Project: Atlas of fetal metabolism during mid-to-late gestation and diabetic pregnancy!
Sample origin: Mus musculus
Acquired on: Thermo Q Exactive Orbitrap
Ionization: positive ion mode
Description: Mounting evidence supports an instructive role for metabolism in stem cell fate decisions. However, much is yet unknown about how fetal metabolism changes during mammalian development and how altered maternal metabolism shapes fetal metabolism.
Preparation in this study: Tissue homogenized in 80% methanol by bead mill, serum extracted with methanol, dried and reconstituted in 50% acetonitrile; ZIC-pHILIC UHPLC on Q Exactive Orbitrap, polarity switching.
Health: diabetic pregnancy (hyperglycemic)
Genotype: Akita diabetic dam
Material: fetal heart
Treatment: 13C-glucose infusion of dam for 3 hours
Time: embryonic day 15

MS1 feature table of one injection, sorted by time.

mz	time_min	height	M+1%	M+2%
251.9778	14.31	1.4e4	-	-
226.1074	14.31	4.3e3	-	-
216.1957	14.31	3.9e3	-	-
244.2266	14.31	3.7e3	-	-
284.1964	14.37	7.6e3	-	-
171.9593	14.37	4.7e3	-	-
284.9875	14.37	4.0e3	-	-
122.0065	14.43	3.0e4	-	-
116.0021	14.43	8.9e3	-	-
453.9021	14.43	6.2e3	-	-
294.0248	14.43	5.3e3	-	-
275.9778	14.43	5.0e3	-	-
198.1490	14.43	4.6e3	-	-
232.1180	14.43	4.1e3	-	-
142.0518	14.43	3.8e3	-	-
204.1596	14.43	3.7e3	-	-
103.0869	14.43	3.4e3	-	-
290.0342	14.48	2.3e4	-	-
274.9936	14.48	1.8e4	-	-
304.9365	14.48	1.4e4	-	-
274.0566	14.48	1.4e4	-	-
212.9856	14.48	7.0e3	-	-
432.8871	14.48	6.6e3	-	-
240.9978	14.48	5.9e3	-	-
274.9436	14.55	1.7e4	-	-
370.9814	14.55	8.7e3	-	-
269.0041	14.55	7.2e3	-	-
280.9835	14.55	7.1e3	-	-
419.9147	14.55	5.4e3	-	-
377.9248	14.55	4.7e3	-	-
384.2203	14.55	3.8e3	-	-
197.0168	14.61	4.6e4	-	-
212.1787	14.61	2.6e4	-	-
250.9939	14.61	2.0e4	-	-
346.9814	14.61	1.6e4	-	-
233.9675	14.61	1.3e4	-	-
378.9000	14.61	1.2e4	-	-
216.0479	14.61	6.3e3	-	-
452.8802	14.61	6.3e3	-	-
140.9590	14.61	6.2e3	-	-
311.9444	14.61	5.6e3	-	-
545.9978	14.61	4.9e3	-	-
450.0098	14.61	4.7e3	-	-
180.1018	14.61	4.3e3	-	-
355.9443	14.61	3.8e3	-	-
299.2577	14.61	3.8e3	-	-
198.0009	14.66	3.2e4	-	-
434.8913	14.66	2.7e4	-	-
277.9572	14.66	8.6e3	-	-
260.9971	14.66	7.1e3	-	-
261.9457	14.66	6.8e3	-	-
219.9710	14.66	4.5e3	-	-
79.0032	14.66	4.3e3	-	-
92.0711	14.66	3.8e3	-	-
212.0135	14.73	2.1e4	-	-
174.0009	14.73	1.6e4	-	-
439.8473	14.73	1.2e4	-	-
417.8648	14.73	1.2e4	-	-
173.0169	14.73	1.2e4	-	-
444.8018	14.73	6.1e3	-	-
256.9832	14.73	6.0e3	-	-
496.8384	14.73	5.6e3	-	-
331.9438	14.73	4.7e3	-	-
375.9246	14.73	4.6e3	-	-
113.0600	14.73	4.1e3	-	-
149.0597	14.73	4.1e3	-	-
197.1534	14.73	3.4e3	-	-
158.1651	14.79	2.3e5	9	-
212.1747	14.79	2.0e4	-	-
240.0478	14.79	5.7e3	-	-
230.1746	14.79	5.0e3	-	-
136.9463	14.79	4.8e3	-	-
272.2581	14.79	4.0e3	-	-
185.1537	14.79	3.9e3	-	-
226.1590	14.79	3.7e3	-	-
137.9838	14.84	6.5e4	-	-
297.9599	14.84	2.7e4	-	-
351.9368	14.84	2.0e4	-	-
418.8925	14.84	1.6e4	-	-
375.9370	14.84	1.4e4	-	-
247.9825	14.84	5.3e3	-	-
400.8841	14.84	4.2e3	-	-
476.8511	14.84	4.0e3	-	-
199.9798	14.84	3.8e3	-	-
273.9597	14.91	3.7e4	-	-
212.1307	14.91	2.9e4	-	-
374.9028	14.91	2.0e4	-	-
454.8690	14.91	6.9e3	-	-
220.9194	14.91	6.4e3	-	-
219.9293	14.91	5.9e3	-	-
223.9798	14.91	4.0e3	-	-
234.0899	14.91	3.4e3	-	-
96.9577	14.96	2.4e4	-	-
116.0821	14.96	2.3e4	-	-
356.0055	14.96	1.4e4	-	-
126.0527	14.96	1.2e4	-	-
300.9224	14.96	9.6e3	-	-
124.0040	14.96	4.9e3	-	-
79.0241	14.96	3.9e3	-	-
163.0752	14.96	3.7e3	-	-
